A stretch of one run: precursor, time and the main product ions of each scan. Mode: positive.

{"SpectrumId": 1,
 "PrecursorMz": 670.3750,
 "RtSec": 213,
 "ms2": [[81.033,49],[89.061,28],[133.088,203],[144.077,38],[149.060,49],[175.099,55],[177.111,34],[189.042,26],[193.073,25],[207.798,28],[210.111,41],[232.132,54],[263.139,28],[298.172,42],[315.903,40],[411.168,30],[412.077,29],[498.681,27],[519.700,27],[641.943,28],[659.391,111],[659.876,73],[667.365,56],[667.816,54],[667.898,335],[668.408,233],[668.863,37],[670.376,999]]}

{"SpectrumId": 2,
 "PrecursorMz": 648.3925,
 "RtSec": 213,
 "ms2": [[89.060,60],[102.068,23],[133.087,77],[177.111,46],[199.120,20],[221.137,56],[335.188,32],[337.103,999],[338.105,148],[637.366,27],[645.885,28],[646.254,24]]}

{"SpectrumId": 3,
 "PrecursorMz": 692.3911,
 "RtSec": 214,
 "ms2": [[87.046,32],[89.060,59],[115.083,31],[133.087,150],[177.109,33],[181.093,30],[188.104,31],[267.054,33],[338.099,40],[341.187,30],[347.113,40],[349.200,32],[351.213,36],[362.212,34],[379.215,32],[464.162,34],[478.785,35],[480.022,34],[554.245,40],[567.675,34],[647.850,35],[681.904,105],[682.408,69],[689.386,96],[689.855,55],[689.908,196],[690.407,292],[692.391,999]]}

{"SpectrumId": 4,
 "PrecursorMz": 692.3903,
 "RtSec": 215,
 "ms2": [[87.045,120],[89.058,246],[91.057,113],[105.031,103],[133.084,339],[144.079,113],[166.092,186],[176.098,116],[177.112,305],[185.114,129],[221.142,202],[254.145,199],[299.155,120],[337.109,159],[352.020,139],[375.176,110],[379.096,106],[381.109,133],[503.203,106],[534.176,110],[553.581,120],[593.244,116],[636.264,113],[681.398,176],[689.382,113],[689.907,359],[690.421,342],[692.389,999]]}

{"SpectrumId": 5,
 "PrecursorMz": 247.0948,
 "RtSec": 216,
 "ms2": [[89.059,82],[136.952,62],[145.038,92],[153.089,79],[160.995,56],[161.063,82],[165.197,89],[190.053,85],[197.016,128],[201.078,59],[215.017,194],[219.089,53],[220.094,69],[225.068,92],[228.153,76],[228.837,53],[232.051,105],[245.070,102],[247.094,999]]}

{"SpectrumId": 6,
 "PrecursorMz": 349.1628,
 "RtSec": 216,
 "ms2": [[93.072,23],[105.033,20],[131.004,21],[131.083,14],[147.043,26],[149.056,47],[151.033,16],[179.000,19],[189.054,14],[189.086,15],[203.144,15],[213.104,16],[215.019,18],[216.026,26],[223.111,17],[242.996,14],[247.054,14],[247.086,20],[257.186,15],[262.084,29],[263.081,36],[267.059,26],[273.158,15],[282.092,21],[312.064,16],[329.150,15],[347.113,31],[349.162,999]]}

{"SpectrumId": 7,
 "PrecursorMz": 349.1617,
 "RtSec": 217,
 "ms2": [[95.084,6],[105.035,25],[149.059,10],[155.030,6],[173.065,6],[178.997,10],[184.201,7],[192.084,6],[201.076,6],[203.133,6],[205.127,7],[207.103,6],[215.018,17],[229.917,6],[233.081,16],[247.202,6],[263.091,15],[285.061,9],[286.121,9],[293.203,8],[303.139,9],[303.200,6],[310.132,7],[327.057,6],[333.202,13],[347.108,35],[347.184,13],[349.162,999]]}

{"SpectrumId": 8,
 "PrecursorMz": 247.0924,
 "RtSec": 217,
 "ms2": [[95.086,64],[99.045,74],[105.028,79],[105.050,81],[133.025,56],[133.084,48],[145.049,76],[149.058,79],[155.002,64],[157.983,51],[180.107,61],[182.991,56],[192.090,71],[200.951,43],[205.156,48],[207.133,53],[227.093,71],[229.069,46],[229.147,122],[235.089,66],[243.049,114],[245.116,58],[247.094,999]]}

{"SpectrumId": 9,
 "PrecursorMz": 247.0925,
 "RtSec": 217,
 "ms2": [[86.095,53],[105.027,56],[107.085,73],[117.087,68],[123.079,56],[134.100,66],[135.085,66],[141.093,53],[149.094,61],[169.120,49],[175.080,61],[177.146,68],[179.001,85],[179.202,56],[182.967,114],[195.051,41],[197.013,63],[215.024,117],[218.105,51],[235.031,73],[242.969,61],[245.121,49],[247.093,999]]}

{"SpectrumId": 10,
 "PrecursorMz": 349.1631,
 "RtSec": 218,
 "ms2": [[95.085,25],[105.034,24],[112.085,25],[149.058,32],[163.033,34],[163.072,40],[183.065,24],[215.022,29],[223.086,26],[243.146,33],[245.111,40],[249.152,43],[252.043,28],[261.002,30],[265.093,49],[265.119,35],[281.140,43],[286.070,30],[290.035,24],[302.190,34],[303.192,25],[305.178,25],[306.182,31],[307.205,37],[333.319,32],[347.117,58],[347.160,44],[349.161,999]]}

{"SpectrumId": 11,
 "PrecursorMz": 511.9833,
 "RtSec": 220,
 "ms2": [[87.045,211],[89.059,550],[124.079,178],[133.085,999],[134.091,205],[142.091,117],[144.073,255],[146.094,241],[152.062,121],[155.099,365],[160.999,127],[166.088,570],[177.112,614],[191.020,117],[199.127,181],[210.116,124],[220.809,114],[221.134,329],[232.132,241],[233.087,161],[237.084,144],[243.153,131],[254.143,278],[285.074,114],[299.072,134],[337.102,309],[349.685,158],[462.650,134]]}

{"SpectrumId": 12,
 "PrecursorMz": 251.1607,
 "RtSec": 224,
 "ms2": [[95.052,31],[101.060,47],[116.931,36],[131.083,36],[147.123,44],[157.081,52],[177.147,44],[182.090,36],[197.048,36],[209.007,56],[210.080,31],[211.079,42],[220.886,52],[233.121,51],[233.151,33],[235.039,52],[235.173,34],[237.044,90],[247.017,36],[251.164,999]]}

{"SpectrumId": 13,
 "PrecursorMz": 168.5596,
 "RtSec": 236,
 "ms2": [[77.039,159],[105.033,999],[106.047,71],[111.043,102],[115.009,369],[126.064,68],[128.148,60],[133.019,133],[149.000,77],[151.029,111],[157.010,82],[157.052,335],[166.037,94],[166.058,426]]}

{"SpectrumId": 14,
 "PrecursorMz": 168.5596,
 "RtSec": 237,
 "ms2": [[95.022,40],[97.990,62],[105.007,36],[105.034,999],[106.038,112],[112.993,35],[115.007,85],[130.982,53],[133.024,45],[134.997,43],[146.965,36],[151.027,42],[157.052,431],[159.049,32],[160.984,52],[162.010,59],[166.058,170]]}

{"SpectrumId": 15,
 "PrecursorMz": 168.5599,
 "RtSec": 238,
 "ms2": [[74.948,35],[105.034,999],[106.034,88],[108.042,57],[109.103,39],[115.004,47],[121.054,43],[133.018,113],[135.058,37],[146.995,41],[151.030,96],[157.031,62],[157.052,154],[166.057,722]]}

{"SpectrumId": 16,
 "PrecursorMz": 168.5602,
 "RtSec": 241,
 "ms2": [[84.958,70],[105.033,999],[106.033,166],[110.974,34],[112.988,55],[121.101,45],[130.999,64],[133.018,132],[146.974,47],[148.990,45],[149.016,40],[149.087,45],[157.053,259],[157.197,66],[160.990,72],[164.981,45],[165.052,51],[165.996,62],[166.034,64],[166.056,166]]}

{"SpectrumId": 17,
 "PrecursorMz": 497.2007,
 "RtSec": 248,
 "ms2": [[259.094,999],[260.099,138],[261.110,655],[262.112,76],[377.158,21],[437.179,22],[497.197,110]]}

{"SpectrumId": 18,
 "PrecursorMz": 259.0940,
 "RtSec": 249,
 "ms2": [[259.094,999]]}

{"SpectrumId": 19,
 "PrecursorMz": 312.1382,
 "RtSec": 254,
 "ms2": [[86.057,118],[99.085,50],[105.035,253],[126.090,53],[139.105,50],[140.991,61],[149.061,999],[149.098,50],[149.136,44],[163.072,51],[166.128,50],[181.071,48],[232.986,68],[237.100,46],[241.015,53],[241.036,46],[244.083,46],[253.082,81],[256.086,59],[275.210,64],[276.145,64],[277.210,50],[278.859,51],[281.112,50],[293.207,77],[294.233,70],[310.136,55],[310.218,73]]}

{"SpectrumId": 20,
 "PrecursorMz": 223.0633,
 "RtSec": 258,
 "ms2": [[77.034,94],[105.034,114],[106.036,94],[115.055,98],[139.110,130],[154.939,102],[165.085,135],[172.948,73],[176.991,143],[180.975,65],[191.003,179],[193.002,102],[197.158,130],[201.016,126],[207.038,192],[207.138,208],[209.015,216],[209.890,82],[209.974,110],[211.104,155],[213.978,98],[214.986,86],[215.026,159],[215.132,151],[217.080,147],[223.065,999]]}

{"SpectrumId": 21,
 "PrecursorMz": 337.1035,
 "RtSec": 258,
 "ms2": [[226.154,26],[335.187,7],[337.105,999]]}

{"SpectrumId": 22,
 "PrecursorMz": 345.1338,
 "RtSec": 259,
 "ms2": [[85.067,33],[105.034,304],[120.091,41],[124.997,46],[135.044,178],[135.116,43],[149.061,172],[150.064,46],[155.104,58],[157.088,44],[163.076,999],[164.078,144],[169.014,33],[179.026,37],[179.070,217],[197.011,37],[202.129,34],[211.131,139],[227.136,40],[230.122,39],[239.066,70],[267.069,37],[285.058,72],[297.085,39],[303.039,39],[327.154,48],[332.124,39],[345.130,869]]}

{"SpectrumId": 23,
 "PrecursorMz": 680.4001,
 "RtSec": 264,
 "ms2": [[117.068,29],[128.077,29],[149.096,35],[205.126,39],[237.168,29],[245.136,48],[296.101,35],[319.155,31],[335.180,40],[337.103,669],[338.108,129],[363.176,44],[364.227,27],[365.088,36],[365.135,999],[365.213,29],[366.142,206],[367.141,81],[368.113,56],[372.229,60],[385.153,31],[387.200,33],[398.008,29],[455.229,42],[645.957,31],[660.815,40],[678.369,30],[680.404,303]]}

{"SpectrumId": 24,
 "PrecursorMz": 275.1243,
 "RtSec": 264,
 "ms2": [[105.032,138],[107.083,182],[115.057,64],[121.064,165],[121.102,74],[127.046,118],[149.138,71],[155.070,94],[176.062,71],[181.040,94],[184.131,77],[188.122,71],[192.992,61],[201.054,91],[215.025,151],[216.138,91],[225.040,87],[225.088,84],[236.099,84],[238.125,57],[249.106,64],[267.167,94],[270.943,67],[273.100,67],[275.125,999]]}

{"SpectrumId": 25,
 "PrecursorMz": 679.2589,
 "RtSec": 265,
 "ms2": [[81.034,26],[117.065,28],[135.079,37],[151.036,27],[199.147,28],[201.129,36],[211.937,30],[248.078,28],[267.056,28],[301.087,27],[310.187,41],[311.191,37],[326.664,29],[337.105,704],[337.235,30],[338.107,179],[353.231,51],[365.136,999],[366.140,309],[420.506,31],[431.141,30],[459.084,27],[494.238,35],[540.589,39],[548.828,33],[555.225,27],[620.453,33],[677.313,41]]}

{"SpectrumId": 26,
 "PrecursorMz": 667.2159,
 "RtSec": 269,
 "ms2": [[337.103,531],[338.109,104],[353.099,999],[354.102,205],[355.106,39]]}

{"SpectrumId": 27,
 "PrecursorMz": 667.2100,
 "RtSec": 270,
 "ms2": [[89.059,20],[165.087,31],[299.174,20],[335.180,22],[337.106,637],[338.110,114],[353.100,999],[354.103,208],[355.110,27]]}

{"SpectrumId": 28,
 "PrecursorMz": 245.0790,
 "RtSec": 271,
 "ms2": [[83.086,315],[105.034,298],[163.076,999],[190.970,298],[192.070,631],[197.012,315],[198.113,526],[227.081,368],[230.017,333],[230.063,351],[242.136,385],[243.083,333]]}

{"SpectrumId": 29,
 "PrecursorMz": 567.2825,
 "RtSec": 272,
 "ms2": [[118.063,142],[120.078,109],[123.041,77],[127.112,84],[136.076,120],[146.059,566],[147.065,84],[175.087,79],[177.100,149],[184.134,301],[203.080,577],[204.087,150],[236.105,202],[239.098,85],[260.102,79],[265.087,139],[270.115,149],[282.110,276],[283.106,84],[303.209,237],[327.133,177],[329.183,114],[353.100,102],[384.150,386],[385.154,204],[386.200,100],[564.379,247],[567.279,999]]}

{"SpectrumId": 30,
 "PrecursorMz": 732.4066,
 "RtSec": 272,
 "ms2": [[81.032,39],[118.068,23],[146.059,23],[154.070,22],[160.090,22],[161.096,31],[162.974,23],[192.078,25],[200.992,29],[217.057,29],[222.185,50],[261.113,29],[282.122,23],[285.130,31],[303.144,33],[305.114,23],[321.121,23],[321.154,42],[328.195,23],[368.186,23],[407.168,24],[417.224,23],[466.207,65],[519.727,27],[613.281,23],[690.411,26],[730.379,27],[732.410,999]]}

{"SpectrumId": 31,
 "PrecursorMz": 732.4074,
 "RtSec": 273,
 "ms2": [[81.035,35],[124.087,39],[165.080,36],[214.132,41],[215.110,37],[231.138,46],[236.106,54],[245.070,35],[305.111,37],[305.176,36],[321.151,33],[386.954,34],[399.085,40],[402.195,45],[415.083,40],[423.052,36],[424.062,42],[435.088,34],[449.183,50],[466.206,56],[467.223,45],[483.239,40],[522.140,41],[592.330,36],[606.132,39],[729.450,41],[729.860,34],[732.411,999]]}

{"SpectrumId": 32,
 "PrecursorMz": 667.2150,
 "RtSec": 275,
 "ms2": [[119.088,50],[143.071,30],[149.057,48],[169.099,98],[181.095,38],[227.143,53],[283.156,37],[287.160,53],[335.180,44],[336.228,47],[336.989,30],[337.030,30],[337.104,999],[338.108,188],[339.116,79],[353.100,935],[353.206,47],[354.102,174],[429.176,32],[489.205,47],[490.209,32],[509.055,40],[549.134,44],[549.238,95],[550.232,68],[587.266,33],[609.254,207],[610.261,41]]}

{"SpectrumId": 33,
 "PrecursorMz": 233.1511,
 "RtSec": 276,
 "ms2": [[105.033,185],[123.081,80],[130.933,73],[137.027,61],[139.006,45],[159.082,73],[176.986,59],[200.074,80],[205.059,56],[206.982,73],[210.097,63],[215.025,89],[233.150,999]]}

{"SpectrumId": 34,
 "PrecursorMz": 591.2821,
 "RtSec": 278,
 "ms2": [[118.064,219],[119.074,81],[120.084,76],[146.060,456],[177.101,94],[180.138,238],[193.108,94],[203.081,572],[208.133,127],[219.088,102],[220.075,71],[236.106,105],[237.115,103],[239.102,132],[248.103,94],[265.082,180],[277.179,140],[327.138,129],[327.207,151],[337.104,213],[339.108,91],[353.094,248],[353.184,98],[361.165,81],[384.156,386],[408.200,83],[410.212,100],[591.284,999]]}

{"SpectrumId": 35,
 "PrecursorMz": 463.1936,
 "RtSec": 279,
 "ms2": [[123.048,12],[123.077,11],[151.118,15],[162.050,11],[165.064,11],[175.072,12],[217.119,11],[233.077,41],[239.116,11],[261.114,17],[263.019,14],[268.061,16],[272.128,11],[278.194,15],[280.214,13],[302.014,11],[313.127,13],[333.179,10],[347.111,111],[348.112,22],[351.075,12],[361.131,11],[368.797,11],[437.416,12],[446.336,12],[450.298,17],[461.284,15],[463.194,999]]}

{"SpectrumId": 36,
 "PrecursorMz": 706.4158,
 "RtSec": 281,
 "ms2": [[120.087,39],[129.105,46],[146.060,126],[147.066,79],[147.109,54],[163.089,38],[182.082,75],[224.204,70],[229.098,42],[229.132,51],[245.130,157],[270.183,50],[290.147,39],[310.178,138],[311.183,48],[336.156,68],[362.147,50],[365.137,179],[366.139,53],[367.126,42],[397.246,60],[398.248,51],[410.215,45],[455.228,187],[456.231,95],[669.418,40],[704.382,47],[706.422,999]]}

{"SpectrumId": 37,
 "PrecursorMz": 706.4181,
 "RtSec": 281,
 "ms2": [[84.079,23],[129.100,87],[146.059,143],[155.083,28],[165.070,34],[236.063,23],[254.117,32],[290.160,26],[310.179,175],[311.181,41],[312.132,24],[336.159,42],[337.107,44],[345.195,24],[365.099,28],[365.138,217],[366.138,28],[383.136,31],[393.058,27],[397.251,98],[407.054,23],[427.230,25],[455.229,143],[456.220,48],[463.088,36],[492.309,24],[704.404,52],[706.417,999]]}

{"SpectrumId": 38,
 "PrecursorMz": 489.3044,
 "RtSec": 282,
 "ms2": [[83.086,48],[120.091,67],[123.078,52],[151.114,60],[157.106,48],[163.077,58],[186.066,48],[202.010,48],[207.103,60],[221.036,131],[235.007,48],[257.109,52],[259.167,54],[261.010,65],[261.107,119],[277.168,113],[281.100,50],[296.090,60],[305.138,65],[309.170,85],[329.206,50],[375.049,92],[403.102,79],[409.318,48],[416.171,65],[469.156,60],[486.325,56],[489.304,999]]}

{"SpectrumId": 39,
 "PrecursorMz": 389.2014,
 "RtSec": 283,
 "ms2": [[140.005,87],[149.010,125],[149.060,45],[154.003,125],[163.005,199],[182.032,154],[190.988,39],[191.037,70],[201.048,52],[210.066,262],[219.057,118],[220.062,32],[237.064,71],[238.096,679],[247.048,63],[247.102,82],[265.065,47],[266.074,39],[266.127,999],[267.130,30],[268.121,35],[269.139,34],[275.129,68],[283.071,33],[288.986,30],[306.998,98],[321.124,69],[363.059,112]]}

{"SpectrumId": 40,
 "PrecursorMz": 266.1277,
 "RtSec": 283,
 "ms2": [[89.023,215],[110.975,82],[114.010,114],[126.967,82],[128.985,81],[140.005,257],[144.981,94],[149.011,91],[154.002,442],[163.007,594],[172.982,163],[173.082,204],[182.033,802],[183.032,137],[190.985,97],[191.036,513],[192.243,85],[201.045,241],[205.039,99],[208.997,175],[210.063,999],[211.064,90],[219.057,570],[225.066,200],[237.018,84],[237.063,558],[238.095,512],[247.101,104]]}

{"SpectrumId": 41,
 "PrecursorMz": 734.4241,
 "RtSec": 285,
 "ms2": [[131.084,23],[142.946,21],[219.053,22],[224.201,24],[228.105,27],[237.110,19],[253.149,22],[261.106,18],[264.083,18],[279.161,17],[285.132,22],[286.116,17],[303.118,19],[305.110,21],[306.686,21],[317.211,28],[337.111,19],[419.166,21],[424.194,26],[438.215,20],[439.219,22],[466.213,92],[517.071,20],[553.255,21],[568.878,20],[613.286,22],[732.401,25],[734.423,999]]}

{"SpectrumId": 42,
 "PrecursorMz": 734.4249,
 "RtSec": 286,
 "ms2": [[115.076,21],[146.060,30],[169.099,21],[210.139,31],[224.201,31],[228.101,22],[240.107,30],[253.159,28],[270.113,26],[305.118,22],[314.187,19],[337.103,25],[373.189,19],[373.211,24],[410.237,22],[425.149,26],[438.216,30],[439.231,22],[467.193,20],[494.088,19],[540.433,24],[553.274,22],[613.289,55],[614.284,20],[671.205,21],[731.456,26],[732.435,37],[734.423,999]]}

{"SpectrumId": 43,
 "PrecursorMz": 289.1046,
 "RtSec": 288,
 "ms2": [[121.100,84],[149.056,71],[191.110,98],[192.870,57],[195.175,54],[197.017,111],[215.025,67],[221.156,67],[223.092,57],[231.102,64],[234.927,67],[235.210,84],[245.138,57],[254.225,71],[257.051,98],[261.043,71],[267.061,101],[270.143,54],[271.168,64],[271.195,71],[271.254,118],[280.082,64],[289.106,999]]}

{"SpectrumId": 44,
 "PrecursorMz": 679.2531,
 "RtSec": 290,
 "ms2": [[90.061,29],[129.067,34],[131.086,26],[143.076,26],[179.005,48],[185.130,29],[241.059,30],[269.178,31],[294.181,26],[307.191,31],[335.212,59],[337.056,35],[337.104,656],[338.106,95],[365.045,36],[365.136,999],[366.110,31],[366.140,160],[368.128,32],[385.178,38],[458.663,28],[502.239,32],[506.407,28],[554.702,33],[622.675,29],[657.806,41],[676.316,31],[677.403,31]]}

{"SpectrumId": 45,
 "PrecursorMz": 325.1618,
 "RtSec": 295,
 "ms2": [[89.057,88],[133.099,160],[141.089,85],[152.111,94],[161.135,91],[165.063,65],[165.094,68],[167.033,75],[173.083,120],[177.089,88],[179.004,140],[180.003,72],[196.131,85],[205.137,68],[211.090,75],[215.017,68],[217.037,98],[225.066,68],[246.986,75],[267.120,65],[268.016,88],[269.094,81],[285.011,68],[313.063,94],[313.103,127],[323.087,176],[323.288,72],[325.160,999]]}

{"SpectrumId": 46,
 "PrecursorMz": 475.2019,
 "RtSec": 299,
 "ms2": [[89.058,92],[105.039,76],[117.090,215],[149.021,219],[149.061,736],[150.060,67],[161.031,55],[163.075,999],[164.082,58],[173.128,73],[176.074,50],[193.082,188],[217.100,70],[229.070,58],[233.081,140],[233.156,60],[237.077,54],[260.121,57],[261.112,57],[275.123,76],[310.168,51],[324.164,61],[355.173,79],[371.743,57],[429.318,67],[472.248,76],[473.220,53],[475.205,513]]}

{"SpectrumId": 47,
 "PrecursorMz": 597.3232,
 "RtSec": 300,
 "ms2": [[75.023,62],[89.066,62],[161.094,58],[171.100,78],[175.132,103],[193.118,56],[195.001,68],[202.084,58],[206.781,55],[261.113,64],[275.199,82],[283.157,74],[307.141,56],[341.090,78],[349.261,84],[355.182,55],[357.121,68],[366.140,55],[377.091,55],[393.240,55],[409.213,105],[417.042,68],[427.767,76],[435.248,62],[593.423,56],[595.266,68],[595.327,142],[597.330,999]]}

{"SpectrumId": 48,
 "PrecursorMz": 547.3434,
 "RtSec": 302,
 "ms2": [[89.060,63],[155.103,69],[177.115,52],[187.040,36],[197.013,56],[233.082,50],[262.122,46],[276.167,41],[303.119,43],[307.132,48],[337.010,39],[337.065,78],[337.104,999],[338.103,189],[338.251,38],[339.124,52],[340.025,39],[370.234,42],[400.152,38],[425.108,39],[432.661,41],[451.065,65],[451.168,43],[473.277,65],[489.337,37],[545.232,37],[545.367,109],[547.343,767]]}

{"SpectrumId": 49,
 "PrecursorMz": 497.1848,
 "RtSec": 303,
 "ms2": [[128.064,8],[129.053,66],[131.048,6],[153.095,7],[160.061,8],[173.116,6],[184.074,7],[221.112,7],[233.078,17],[244.733,7],[255.193,7],[261.108,58],[277.067,121],[278.068,17],[326.010,7],[332.047,7],[353.101,9],[369.191,10],[375.144,29],[376.150,10],[381.096,12],[399.124,7],[441.298,7],[477.293,6],[494.262,14],[494.772,11],[495.289,10],[497.178,999]]}

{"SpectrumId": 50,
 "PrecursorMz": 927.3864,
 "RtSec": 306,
 "ms2": [[155.087,29],[179.083,38],[205.099,33],[219.119,50],[221.080,28],[233.134,28],[247.146,73],[263.145,32],[305.190,40],[307.163,50],[365.210,59],[425.228,56],[426.239,28],[437.189,31],[447.218,32],[507.236,62],[567.261,49],[568.265,35],[687.310,64],[747.328,76],[807.342,119],[808.356,27],[867.359,195],[868.360,82],[869.367,44],[923.008,126],[924.035,44],[927.382,999]]}

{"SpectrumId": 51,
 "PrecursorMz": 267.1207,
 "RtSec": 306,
 "ms2": [[133.056,27],[135.080,37],[141.086,53],[150.100,32],[157.085,53],[160.986,44],[162.061,43],[170.112,27],[173.139,37],[207.134,29],[211.054,87],[213.989,37],[215.022,32],[215.170,60],[237.061,34],[237.114,53],[238.034,32],[240.921,41],[250.117,68],[254.099,58],[265.142,36],[267.121,999]]}

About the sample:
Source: Homo sapiens
MS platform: maXis
Material: feces
Dataset: Danone fermentation study
Repository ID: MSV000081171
